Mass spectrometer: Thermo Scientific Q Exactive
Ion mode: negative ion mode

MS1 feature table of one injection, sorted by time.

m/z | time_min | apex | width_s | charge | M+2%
288.007 | 1.78 | 7.8e4 | 16 | - | -
180.941 | 1.79 | 6.2e4 | 14 | - | -
218.875 | 1.80 | 8.2e4 | 11 | - | -
147.093 | 1.80 | 7.9e4 | 17 | - | -
316.921 | 1.82 | 2.0e5 | 8 | - | -
82.041 | 1.82 | 1.8e5 | 25 | - | -
257.239 | 1.82 | 1.6e5 | 3 | - | -
240.925 | 1.82 | 1.2e5 | 11 | - | -
280.236 | 1.82 | 5.9e4 | 8 | - | -
81.046 | 1.82 | 5.0e4 | 18 | - | -
304.236 | 1.82 | 4.7e4 | 12 | - | -
311.168 | 1.83 | 4.4e5 | 9 | - | -
150.002 | 1.83 | 3.8e5 | 15 | - | -
396.348 | 1.83 | 1.6e5 | 8 | 1 | -
243.776 | 1.83 | 1.5e5 | 6 | - | -
313.078 | 1.83 | 1.2e5 | 13 | - | -
339.200 | 1.83 | 1.2e5 | 9 | - | -
289.087 | 1.83 | 1.0e5 | 9 | - | -
247.181 | 1.83 | 9.4e4 | 9 | - | -
623.573 | 1.83 | 8.3e4 | 9 | 1 | -
595.541 | 1.83 | 6.4e4 | 8 | - | -
401.898 | 1.83 | 6.3e4 | 9 | - | -
232.171 | 1.83 | 6.2e4 | 12 | - | -
381.373 | 1.83 | 6.0e4 | 6 | - | -
245.771 | 1.83 | 5.5e4 | 6 | - | -
242.920 | 1.83 | 5.0e4 | 10 | - | -
474.041 | 1.83 | 5.0e4 | 5 | - | -
94.005 | 1.83 | 4.9e4 | 21 | - | -
221.874 | 1.83 | 4.8e4 | 5 | - | -
231.943 | 1.84 | 4.3e5 | 8 | - | -
250.145 | 1.84 | 3.3e5 | 16 | - | -
225.926 | 1.84 | 3.2e5 | 9 | - | -
135.045 | 1.84 | 2.9e5 | 31 | - | -
118.918 | 1.84 | 2.8e5 | 10 | - | -
417.322 | 1.84 | 2.3e5 | 9 | 1 | -
214.880 | 1.84 | 2.1e5 | 7 | - | -
301.217 | 1.84 | 2.1e5 | 8 | 1 | -
244.020 | 1.84 | 1.2e5 | 6 | - | -
265.148 | 1.84 | 1.1e5 | 8 | - | -
367.358 | 1.84 | 9.7e4 | 5 | - | -
169.021 | 1.84 | 7.3e4 | 5 | - | -
286.202 | 1.84 | 7.3e4 | 8 | - | -
114.926 | 1.84 | 6.6e4 | 19 | - | -
151.043 | 1.84 | 6.4e4 | 10 | - | -
326.208 | 1.84 | 5.2e4 | 9 | - | -
293.179 | 1.84 | 5.1e4 | 7 | - | -
305.160 | 1.84 | 4.9e4 | 10 | - | -
195.906 | 1.84 | 4.7e4 | 4 | - | -
235.181 | 1.85 | 4.5e5 | 8 | 1 | -
205.160 | 1.85 | 4.2e5 | 8 | 1 | -
236.005 | 1.85 | 4.1e5 | 7 | - | -
246.895 | 1.85 | 3.7e5 | 6 | - | -
279.233 | 1.85 | 3.0e5 | 8 | - | -
346.260 | 1.85 | 2.6e5 | 9 | 1 | -
108.046 | 1.85 | 2.5e5 | 14 | - | -
233.030 | 1.85 | 2.1e5 | 9 | - | -
148.952 | 1.85 | 1.3e5 | 74 | - | -
162.940 | 1.85 | 1.2e5 | 8 | - | -
307.077 | 1.85 | 1.1e5 | 9 | - | -
352.213 | 1.85 | 1.0e5 | 9 | - | -
217.878 | 1.85 | 8.8e4 | 8 | - | -
117.046 | 1.85 | 8.0e4 | 13 | - | -
145.041 | 1.85 | 8.0e4 | 8 | - | -
216.877 | 1.85 | 7.1e4 | 5 | - | -
139.051 | 1.85 | 7.1e4 | 9 | - | -
158.072 | 1.85 | 6.8e4 | 18 | - | -
119.061 | 1.85 | 6.4e4 | 13 | - | -
352.992 | 1.85 | 6.2e4 | 7 | - | -
290.070 | 1.85 | 5.8e4 | 5 | - | -
187.861 | 1.85 | 5.8e4 | 10 | - | -
117.004 | 1.85 | 5.8e4 | 81 | - | -
353.342 | 1.85 | 5.5e4 | 6 | - | -
122.894 | 1.85 | 5.4e4 | 6 | - | -
195.077 | 1.85 | 5.4e4 | 13 | - | -
190.016 | 1.85 | 5.4e4 | 70 | - | -
116.025 | 1.85 | 5.3e4 | 27 | - | -
180.066 | 1.85 | 5.3e4 | 23 | - | -
218.877 | 1.85 | 5.0e4 | 10 | - | -
395.389 | 1.85 | 4.9e4 | 5 | - | -
325.184 | 1.86 | 3.7e5 | 9 | 1 | 11
183.037 | 1.86 | 2.8e5 | 7 | - | -
215.051 | 1.86 | 2.5e5 | 11 | 1 | -
87.045 | 1.86 | 2.2e5 | 45 | - | -
297.153 | 1.86 | 1.6e5 | 9 | - | -
247.899 | 1.86 | 1.5e5 | 6 | - | -
182.989 | 1.86 | 9.6e4 | 39 | - | -
389.063 | 1.86 | 9.6e4 | 6 | - | -
339.326 | 1.86 | 8.7e4 | 5 | - | -
168.030 | 1.86 | 7.9e4 | 41 | - | -
89.926 | 1.86 | 6.7e4 | 4 | - | -
133.077 | 1.86 | 6.1e4 | 16 | - | -
329.183 | 1.86 | 6.0e4 | 6 | - | -
90.010 | 1.86 | 4.8e4 | 73 | - | -
137.024 | 1.87 | 4.7e5 | 8 | - | -
233.155 | 1.87 | 4.5e5 | 13 | 1 | -
299.201 | 1.87 | 4.2e5 | 5 | 1 | -
197.906 | 1.87 | 3.6e5 | 6 | - | -
343.285 | 1.87 | 3.5e5 | 5 | 1 | 46
241.899 | 1.87 | 3.3e5 | 6 | - | -
337.236 | 1.87 | 2.4e5 | 4 | - | -
253.217 | 1.87 | 2.4e5 | 5 | - | -
311.295 | 1.87 | 2.1e5 | 6 | - | -
539.504 | 1.87 | 1.9e5 | 3 | - | -
165.021 | 1.87 | 1.6e5 | 74 | - | -
511.472 | 1.87 | 1.5e5 | 3 | - | -
199.902 | 1.87 | 1.4e5 | 6 | - | -
178.087 | 1.87 | 1.2e5 | 6 | - | -
198.904 | 1.87 | 1.0e5 | 5 | - | -
329.270 | 1.87 | 8.0e4 | 5 | - | -
246.891 | 1.87 | 7.8e4 | 6 | - | -
119.008 | 1.87 | 7.5e4 | 73 | - | -
135.945 | 1.87 | 7.0e4 | 6 | - | -
254.176 | 1.87 | 6.9e4 | 9 | - | -
295.264 | 1.87 | 6.7e4 | 5 | - | -
277.144 | 1.87 | 6.5e4 | 6 | - | -
79.957 | 1.87 | 6.2e4 | 16 | - | -
106.919 | 1.87 | 5.6e4 | 5 | - | -
165.894 | 1.87 | 5.6e4 | 20 | - | -
193.090 | 1.87 | 5.4e4 | 4 | - | -
200.050 | 1.88 | 3.5e5 | 5 | - | -
239.129 | 1.88 | 2.5e5 | 11 | - | -
450.229 | 1.88 | 1.8e5 | 3 | 1 | -
365.267 | 1.88 | 1.7e5 | 4 | - | -
266.187 | 1.88 | 1.5e5 | 14 | - | -
357.149 | 1.88 | 1.4e5 | 5 | - | -
312.172 | 1.88 | 1.0e5 | 9 | - | -
301.238 | 1.88 | 9.0e4 | 4 | - | -
422.327 | 1.88 | 9.0e4 | 2 | - | -
268.031 | 1.88 | 8.4e4 | 4 | - | -
369.301 | 1.88 | 8.3e4 | 2 | - | -
239.092 | 1.88 | 7.7e4 | 8 | - | -
136.017 | 1.88 | 7.4e4 | 13 | - | -
207.139 | 1.88 | 7.1e4 | 9 | - | -
91.030 | 1.88 | 5.9e4 | 17 | - | -
383.316 | 1.88 | 5.8e4 | 2 | - | -
186.103 | 1.88 | 5.1e4 | 22 | - | -
239.176 | 1.88 | 4.7e4 | 10 | - | -
225.045 | 1.88 | 4.7e4 | 7 | - | -
213.186 | 1.89 | 3.7e5 | 3 | 1 | -
241.073 | 1.89 | 3.1e5 | 3 | - | -
267.090 | 1.89 | 3.0e5 | 3 | - | -
215.015 | 1.89 | 1.8e5 | 4 | - | -
263.045 | 1.89 | 1.6e5 | 5 | - | -
123.056 | 1.89 | 1.6e5 | 4 | - | -
188.035 | 1.89 | 1.3e5 | 5 | - | -
177.040 | 1.89 | 1.3e5 | 5 | - | -
249.149 | 1.89 | 1.2e5 | 5 | - | -
205.035 | 1.89 | 1.2e5 | 5 | - | -
154.994 | 1.89 | 9.3e4 | 5 | - | -
184.098 | 1.89 | 8.2e4 | 3 | - | -
295.228 | 1.89 | 6.6e4 | 2 | - | -
137.072 | 1.89 | 6.2e4 | 4 | - | -
97.066 | 1.89 | 5.1e4 | 24 | - | -
193.108 | 1.90 | 4.7e5 | 3 | - | -
271.228 | 1.90 | 4.6e5 | 3 | - | -
295.609 | 1.90 | 4.3e5 | 2 | 2 | -
213.150 | 1.90 | 4.3e5 | 4 | - | -
144.045 | 1.90 | 4.0e5 | 4 | - | -
626.346 | 1.90 | 3.9e5 | 2 | 1 | -
101.061 | 1.90 | 3.7e5 | 43 | - | -
227.165 | 1.90 | 3.7e5 | 3 | - | -
110.976 | 1.90 | 3.4e5 | 7 | - | -
236.105 | 1.90 | 3.3e5 | 2 | - | -
185.155 | 1.90 | 3.1e5 | 4 | - | -
500.278 | 1.90 | 2.8e5 | 2 | - | -
221.155 | 1.90 | 2.8e5 | 2 | - | -
244.138 | 1.90 | 2.8e5 | 2 | 1 | -
340.118 | 1.90 | 2.7e5 | 2 | - | -
209.155 | 1.90 | 2.7e5 | 2 | - | -
524.278 | 1.90 | 2.6e5 | 2 | - | -
277.123 | 1.90 | 2.5e5 | 2 | - | -
269.139 | 1.90 | 2.4e5 | 3 | - | -
242.122 | 1.90 | 2.4e5 | 2 | - | -
480.309 | 1.90 | 2.4e5 | 2 | - | -
191.108 | 1.90 | 2.4e5 | 12 | - | -
356.103 | 1.90 | 2.4e5 | 2 | - | -
299.259 | 1.90 | 2.3e5 | 3 | - | -
210.150 | 1.90 | 2.2e5 | 2 | - | -
195.139 | 1.90 | 1.9e5 | 3 | - | -
241.181 | 1.90 | 1.9e5 | 2 | - | -
182.046 | 1.90 | 1.9e5 | 4 | - | -
153.982 | 1.90 | 1.9e5 | 6 | - | -
241.145 | 1.90 | 1.9e5 | 3 | - | -
187.134 | 1.90 | 1.7e5 | 2 | - | -
215.165 | 1.90 | 1.7e5 | 2 | - | -
309.171 | 1.90 | 1.6e5 | 2 | - | -
313.238 | 1.90 | 1.4e5 | 3 | - | -
285.207 | 1.90 | 1.4e5 | 2 | - | -
555.272 | 1.90 | 1.3e5 | 2 | - | -
177.092 | 1.90 | 1.3e5 | 4 | - | -
229.144 | 1.90 | 1.3e5 | 4 | - | -
215.129 | 1.90 | 1.2e5 | 2 | - | -
234.150 | 1.90 | 1.2e5 | 2 | - | -
153.092 | 1.90 | 1.2e5 | 2 | - | -
557.320 | 1.90 | 1.2e5 | 2 | - | -
257.176 | 1.90 | 1.2e5 | 2 | - | -
283.191 | 1.90 | 1.1e5 | 2 | - | -
259.118 | 1.90 | 1.1e5 | 4 | - | -
283.228 | 1.90 | 1.0e5 | 2 | - | -
201.150 | 1.90 | 1.0e5 | 2 | - | -
187.097 | 1.90 | 9.7e4 | 15 | - | -
498.289 | 1.90 | 9.7e4 | 2 | - | -
122.025 | 1.90 | 9.6e4 | 5 | - | -
243.196 | 1.90 | 9.6e4 | 3 | - | -
311.223 | 1.90 | 8.9e4 | 2 | - | -
220.147 | 1.90 | 8.7e4 | 2 | - | -
179.071 | 1.90 | 8.4e4 | 5 | - | -
243.124 | 1.90 | 8.2e4 | 4 | - | -
243.160 | 1.90 | 8.1e4 | 5 | - | -
225.150 | 1.90 | 8.1e4 | 4 | - | -
213.113 | 1.90 | 8.0e4 | 4 | - | -
127.076 | 1.90 | 7.8e4 | 6 | - | -
231.124 | 1.90 | 7.7e4 | 3 | - | -
217.144 | 1.90 | 7.7e4 | 2 | - | -
197.082 | 1.90 | 7.5e4 | 3 | - | -
257.139 | 1.90 | 7.3e4 | 4 | - | -
141.092 | 1.90 | 6.8e4 | 3 | - | -
287.223 | 1.90 | 6.6e4 | 3 | - | -
194.082 | 1.90 | 6.0e4 | 8 | - | -
295.155 | 1.90 | 6.0e4 | 6 | - | -
217.012 | 1.90 | 5.8e4 | 2 | - | -
138.056 | 1.90 | 5.1e4 | 3 | - | -
154.051 | 1.90 | 5.1e4 | 3 | - | -
183.066 | 1.90 | 4.7e4 | 13 | - | -
317.161 | 1.90 | 4.6e4 | 22 | - | -
181.062 | 1.91 | 4.0e5 | 3 | - | -
115.076 | 1.91 | 3.6e5 | 46 | - | -
211.097 | 1.91 | 3.3e5 | 2 | - | -
163.076 | 1.91 | 3.1e5 | 2 | - | -
121.041 | 1.91 | 2.6e5 | 2 | - | -
452.278 | 1.91 | 2.6e5 | 2 | - | -
159.103 | 1.91 | 2.4e5 | 3 | - | -
173.118 | 1.91 | 2.3e5 | 4 | - | -
333.091 | 1.91 | 2.2e5 | 2 | - | -
129.092 | 1.91 | 2.2e5 | 15 | - | -
145.087 | 1.91 | 2.1e5 | 4 | - | -
155.108 | 1.91 | 2.0e5 | 2 | - | -
124.052 | 1.91 | 2.0e5 | 3 | - | -
164.035 | 1.91 | 1.6e5 | 3 | - | -
270.171 | 1.91 | 1.5e5 | 2 | - | -
126.936 | 1.91 | 1.5e5 | 2 | - | -
185.118 | 1.91 | 1.5e5 | 4 | - | -
171.066 | 1.91 | 1.5e5 | 5 | - | -
270.207 | 1.91 | 1.3e5 | 2 | - | -
200.075 | 1.91 | 1.3e5 | 2 | - | -
467.155 | 1.91 | 1.3e5 | 3 | - | -
149.061 | 1.91 | 1.2e5 | 8 | - | -
201.113 | 1.91 | 1.0e5 | 4 | - | -
192.049 | 1.91 | 9.9e4 | 2 | - | -
273.134 | 1.91 | 8.5e4 | 4 | - | -
215.092 | 1.91 | 7.1e4 | 9 | - | -
165.056 | 1.91 | 6.9e4 | 5 | - | -
175.097 | 1.91 | 6.6e4 | 3 | - | -
180.030 | 1.91 | 6.1e4 | 8 | - | -
107.050 | 1.91 | 4.7e4 | 6 | - | -
115.004 | 1.92 | 2.8e5 | 40 | - | -
145.051 | 1.92 | 1.3e5 | 35 | - | -
167.071 | 1.92 | 9.8e4 | 5 | - | -
201.077 | 1.92 | 6.9e4 | 5 | - | -
133.992 | 1.93 | 8.1e4 | 3 | - | -
160.935 | 1.93 | 5.6e4 | 3 | - | -
99.926 | 1.94 | 5.4e4 | 38 | - | -
287.612 | 1.95 | 9.4e4 | 5 | - | -
288.619 | 1.96 | 1.7e5 | 5 | 2 | -
314.946 | 1.96 | 1.4e5 | 41 | - | -
599.261 | 1.96 | 6.0e4 | 7 | - | -
159.030 | 1.97 | 4.7e5 | 7 | 1 | -
179.035 | 1.97 | 2.3e5 | 7 | - | -
237.077 | 1.97 | 6.4e4 | 4 | - | -
339.145 | 1.97 | 5.3e4 | 3 | - | -
262.827 | 1.99 | 7.9e4 | 5 | - | -
143.915 | 2.00 | 5.4e4 | 34 | - | -
102.056 | 2.00 | 4.9e4 | 49 | - | -
246.981 | 2.01 | 8.3e4 | 28 | - | -
256.995 | 2.02 | 6.5e4 | 31 | - | -
174.992 | 2.03 | 1.5e5 | 33 | - | -
599.320 | 2.03 | 9.7e4 | 4 | 1 | -
238.969 | 2.03 | 6.5e4 | 39 | - | -
171.848 | 2.04 | 3.8e5 | 14 | - | -
619.289 | 2.04 | 2.5e5 | 5 | 1 | -
141.914 | 2.05 | 4.9e4 | 8 | - | -
165.894 | 2.06 | 3.8e5 | 8 | - | -
163.896 | 2.06 | 3.6e5 | 10 | - | -
260.830 | 2.06 | 2.1e5 | 7 | - | -
262.828 | 2.06 | 1.9e5 | 8 | - | -
303.681 | 2.06 | 1.4e5 | 5 | - | -
301.683 | 2.06 | 1.2e5 | 7 | - | -
305.679 | 2.06 | 7.8e4 | 7 | - | -
218.006 | 2.06 | 6.1e4 | 41 | - | -
279.759 | 2.06 | 5.3e4 | 4 | - | -
158.989 | 2.06 | 4.9e4 | 42 | - | -
201.025 | 2.07 | 2.3e5 | 43 | - | -
226.761 | 2.07 | 2.0e5 | 11 | - | -
264.823 | 2.07 | 9.1e4 | 7 | - | -
270.751 | 2.07 | 6.2e4 | 17 | - | -
202.860 | 2.07 | 5.6e4 | 12 | - | -
85.004 | 2.07 | 5.0e4 | 38 | - | -
201.822 | 2.08 | 5.4e4 | 18 | - | -
296.617 | 2.09 | 4.7e4 | 14 | - | -
137.083 | 2.11 | 8.0e4 | 10 | - | -
225.099 | 2.11 | 5.9e4 | 9 | - | -
192.067 | 2.12 | 2.3e5 | 10 | - | -
141.071 | 2.12 | 1.1e5 | 13 | - | -
119.077 | 2.13 | 1.4e5 | 5 | - | -
105.955 | 2.13 | 6.7e4 | 20 | - | -
180.812 | 2.14 | 1.2e5 | 20 | - | -
228.160 | 2.14 | 9.2e4 | 31 | - | -
116.935 | 2.15 | 8.6e4 | 38 | - | -
229.156 | 2.15 | 4.6e4 | 13 | - | -
122.025 | 2.16 | 1.2e5 | 43 | - | -
140.963 | 2.16 | 1.2e5 | 14 | - | -
180.813 | 2.16 | 1.1e5 | 21 | - | -
209.045 | 2.17 | 1.3e5 | 10 | - | -
270.942 | 2.17 | 4.9e4 | 29 | - | -
176.817 | 2.18 | 3.5e5 | 22 | - | -
252.930 | 2.18 | 1.5e5 | 26 | - | -
225.994 | 2.18 | 6.9e4 | 27 | - | -
144.975 | 2.18 | 4.9e4 | 28 | - | -
182.810 | 2.18 | 4.7e4 | 23 | - | -
231.943 | 2.19 | 1.4e5 | 27 | - | -
183.984 | 2.19 | 1.1e5 | 29 | - | -
108.022 | 2.19 | 9.2e4 | 20 | - | -
148.970 | 2.19 | 7.5e4 | 31 | - | -
237.950 | 2.19 | 7.5e4 | 30 | - | -
531.282 | 2.19 | 6.3e4 | 8 | - | -
530.279 | 2.22 | 2.3e5 | 8 | - | -
160.044 | 2.22 | 1.2e5 | 12 | - | -
244.897 | 2.22 | 8.2e4 | 29 | - | -
132.982 | 2.22 | 7.8e4 | 30 | - | -
176.983 | 2.22 | 5.2e4 | 30 | - | -
177.967 | 2.22 | 5.1e4 | 28 | - | -
319.953 | 2.22 | 5.0e4 | 29 | - | -
101.981 | 2.23 | 1.7e5 | 30 | - | -
167.035 | 2.23 | 8.5e4 | 24 | - | -
180.941 | 2.23 | 6.3e4 | 30 | - | -
100.986 | 2.23 | 4.9e4 | 29 | - | -
188.939 | 2.24 | 8.7e4 | 29 | - | -
147.946 | 2.25 | 4.0e5 | 29 | - | -
172.040 | 2.25 | 1.8e5 | 16 | 1 | -
207.945 | 2.25 | 1.8e5 | 28 | - | -
186.958 | 2.25 | 9.4e4 | 29 | - | -
90.971 | 2.25 | 8.0e4 | 30 | - | -
135.956 | 2.25 | 5.4e4 | 29 | - | -
181.009 | 2.26 | 2.5e5 | 30 | - | -
162.960 | 2.26 | 1.2e5 | 29 | - | -
96.045 | 2.26 | 1.1e5 | 24 | - | -
316.979 | 2.26 | 8.3e4 | 30 | - | -
228.932 | 2.26 | 5.7e4 | 29 | - | -
273.917 | 2.26 | 4.8e4 | 27 | - | -
232.975 | 2.27 | 5.4e4 | 37 | - | -
178.051 | 2.30 | 1.2e5 | 12 | - | -
118.994 | 2.30 | 8.3e4 | 3 | - | -
106.024 | 2.30 | 5.6e4 | 17 | - | -
147.023 | 2.30 | 4.7e4 | 13 | - | -
141.070 | 2.31 | 1.2e5 | 19 | - | -
137.905 | 2.31 | 7.4e4 | 13 | - | -
171.958 | 2.31 | 6.7e4 | 16 | - | -
215.837 | 2.31 | 4.9e4 | 16 | - | -
249.956 | 2.32 | 8.2e4 | 29 | - | -
316.921 | 2.32 | 5.5e4 | 21 | - | -
103.957 | 2.33 | 1.3e5 | 30 | - | -
123.989 | 2.34 | 4.5e5 | 33 | - | -
146.908 | 2.34 | 2.5e5 | 18 | - | -
149.945 | 2.34 | 1.8e5 | 29 | - | -
184.025 | 2.34 | 1.3e5 | 26 | - | -
318.094 | 2.34 | 6.5e4 | 11 | - | -
159.887 | 2.34 | 5.6e4 | 11 | - | -
114.936 | 2.35 | 1.8e5 | 39 | - | -
204.970 | 2.35 | 1.3e5 | 30 | - | -
172.098 | 2.35 | 1.1e5 | 21 | - | -
224.803 | 2.35 | 8.5e4 | 17 | - | -
183.898 | 2.35 | 7.8e4 | 14 | - | -
462.286 | 2.35 | 6.5e4 | 8 | - | -
99.006 | 2.36 | 3.1e5 | 32 | - | -
141.071 | 2.36 | 1.1e5 | 16 | - | -
105.955 | 2.36 | 9.2e4 | 8 | - | -
180.923 | 2.36 | 8.0e4 | 14 | - | -
292.923 | 2.36 | 6.1e4 | 24 | - | -
465.305 | 2.36 | 5.2e4 | 10 | - | -
106.025 | 2.36 | 5.0e4 | 14 | - | -
140.035 | 2.37 | 1.2e5 | 29 | - | -
148.906 | 2.37 | 9.6e4 | 21 | - | -
142.996 | 2.37 | 8.5e4 | 32 | - | -
145.971 | 2.37 | 7.6e4 | 30 | - | -
231.062 | 2.38 | 3.2e5 | 11 | 1 | -
138.056 | 2.38 | 2.1e5 | 19 | - | -
240.925 | 2.38 | 6.0e4 | 29 | - | -
464.301 | 2.39 | 1.6e5 | 9 | - | -
190.036 | 2.39 | 1.2e5 | 20 | - | -
135.045 | 2.40 | 1.5e5 | 5 | - | -
122.061 | 2.41 | 1.5e5 | 17 | - | -
158.082 | 2.41 | 1.1e5 | 18 | - | -
186.041 | 2.41 | 5.1e4 | 15 | - | -
228.026 | 2.42 | 2.2e5 | 13 | - | -
155.874 | 2.42 | 2.0e5 | 17 | - | -
157.872 | 2.42 | 6.6e4 | 16 | - | -
225.911 | 2.42 | 6.5e4 | 4 | - | -
197.906 | 2.42 | 5.1e4 | 31 | - | -
146.028 | 2.42 | 4.1e5 | 15 | 1 | -
213.052 | 2.42 | 2.0e5 | 15 | - | -
